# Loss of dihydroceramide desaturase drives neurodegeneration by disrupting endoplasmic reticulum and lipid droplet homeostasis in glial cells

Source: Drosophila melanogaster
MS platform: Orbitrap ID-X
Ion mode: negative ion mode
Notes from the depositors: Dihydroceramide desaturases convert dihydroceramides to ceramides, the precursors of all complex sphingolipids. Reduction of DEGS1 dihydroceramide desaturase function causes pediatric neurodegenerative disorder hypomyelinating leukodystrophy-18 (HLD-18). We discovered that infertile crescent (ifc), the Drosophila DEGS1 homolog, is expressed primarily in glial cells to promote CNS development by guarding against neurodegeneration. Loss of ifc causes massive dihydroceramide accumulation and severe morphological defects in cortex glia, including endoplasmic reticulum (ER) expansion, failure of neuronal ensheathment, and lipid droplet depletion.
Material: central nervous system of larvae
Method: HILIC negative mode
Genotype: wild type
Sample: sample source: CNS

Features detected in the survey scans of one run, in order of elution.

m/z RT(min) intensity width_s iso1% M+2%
107.050 15.18 2.5e3 25 - -
131.035 15.18 2.5e3 23 - -
154.026 15.18 2.4e3 25 - -
81.046 15.18 2.4e3 29 - -
147.030 15.18 2.0e3 21 - -
111.020 15.22 5.4e3 58 - -
162.982 15.22 3.0e3 21 - -
175.960 15.22 2.5e3 21 - -
136.077 15.22 2.1e3 33 - -
94.001 15.22 2.1e3 43 - -
78.959 15.25 4.1e3 25 - -
86.025 15.25 4.0e3 35 - -
157.123 15.25 4.0e3 8 - -
88.004 15.25 3.9e3 44 - -
148.051 15.25 2.9e3 21 - -
142.041 15.25 2.8e3 19 - -
155.046 15.25 2.6e3 17 - -
120.972 15.25 2.4e3 14 - -
122.036 15.25 2.2e3 54 - -
116.959 15.25 1.8e3 17 - -
130.051 15.28 4.1e3 25 - -
112.004 15.28 3.8e3 42 - -
103.015 15.28 3.0e3 25 - -
158.036 15.28 3.0e3 19 - -
143.035 15.28 2.9e3 52 - -
159.031 15.31 3.8e3 50 - -
113.024 15.31 3.0e3 37 - -
125.024 15.31 2.5e3 19 - -
154.960 15.31 2.1e3 15 - -
93.019 15.34 6.8e3 17 - -
74.994 15.34 6.3e3 17 - -
133.041 15.34 4.1e3 19 - -
127.051 15.34 3.4e3 37 - -
139.051 15.34 3.3e3 52 - -
127.015 15.34 2.5e3 10 - -
88.988 15.34 2.0e3 12 - -
106.041 15.38 4.6e3 31 - -
110.025 15.38 3.3e3 35 - -
108.020 15.38 3.3e3 12 - -
154.026 15.38 2.3e3 14 - -
146.036 15.38 2.1e3 52 - -
116.928 15.41 2.4e4 12 - -
116.927 15.41 4.3e3 8 - -
94.979 15.41 3.1e3 27 - -
132.057 15.41 2.6e3 27 - -
157.087 15.41 2.3e3 64 - -
113.036 15.44 2.1e4 23 - -
100.040 15.44 4.7e3 50 - -
157.123 15.44 4.2e3 23 - -
120.057 15.44 4.1e3 37 - -
76.970 15.44 3.3e3 19 - -
144.057 15.44 3.0e3 31 - -
85.029 15.44 2.9e3 15 - -
283.259 15.44 2.6e3 31 - -
131.035 15.44 2.3e3 33 - -
118.009 15.44 2.2e3 31 - -
101.061 15.44 1.9e3 14 - -
93.019 15.47 6.5e3 12 - -
97.040 15.47 6.5e3 19 - -
116.934 15.47 3.0e3 15 - -
94.013 15.51 4.2e3 10 - -
111.056 15.51 3.9e3 33 - -
112.040 15.51 3.8e3 46 - -
115.040 15.51 3.5e3 21 - -
122.025 15.51 3.1e3 23 - -
107.050 15.51 2.8e3 23 - -
155.046 15.51 2.4e3 15 - -
94.001 15.51 2.3e3 29 - -
101.035 15.51 2.1e3 12 - -
88.004 15.54 4.3e3 17 - -
137.035 15.54 3.6e3 12 - -
148.061 15.54 2.2e3 23 - -
67.030 15.54 1.9e3 19 - -
88.040 15.57 9.1e3 25 - -
194.906 15.57 5.4e3 10 - -
94.030 15.57 3.8e3 17 - -
133.041 15.57 3.8e3 15 - -
127.015 15.57 2.6e3 10 - -
157.052 15.60 8.9e3 13 - -
132.020 15.60 5.7e3 13 - -
124.040 15.60 5.3e3 19 - -
123.056 15.60 3.4e3 27 - -
194.869 15.60 3.3e3 35 - -
162.982 15.60 3.2e3 23 - -
187.097 15.60 2.2e3 21 - -
91.030 15.63 2.0e4 46 - -
86.025 15.63 2.8e3 10 - -
151.051 15.63 1.9e3 27 - -
116.927 15.67 9.6e3 8 - -
99.926 15.67 6.7e3 10 - -
105.046 15.67 3.5e3 31 - -
118.041 15.67 3.3e3 27 - -
144.020 15.67 3.0e3 12 - -
162.031 15.67 2.4e3 46 - -
108.045 15.67 2.3e3 10 - -
143.108 15.67 2.3e3 25 - -
175.960 15.67 2.1e3 8 - -
81.046 15.67 2.0e3 12 - -
93.000 15.70 9.7e3 8 - -
93.019 15.70 6.4e3 17 - -
137.035 15.70 4.2e3 12 - -
108.020 15.70 3.7e3 33 - -
154.942 15.70 3.4e3 12 - -
101.036 15.70 1.9e3 17 - -
96.960 15.73 3.7e3 13 - -
132.056 15.73 2.1e3 10 - -
154.960 15.73 2.1e3 17 - -
67.030 15.76 2.3e3 14 - -
158.036 15.79 3.5e3 21 - -
155.046 15.79 2.4e3 10 - -
96.960 15.83 4.3e3 12 - -
110.025 15.83 3.2e3 8 - -
142.041 15.83 2.7e3 25 - -
74.025 15.86 2.2e4 12 - -
118.041 15.86 3.5e3 12 - -
212.835 15.86 3.2e3 41 - -
98.967 15.86 3.0e3 12 - -
71.014 15.86 1.9e3 12 - -
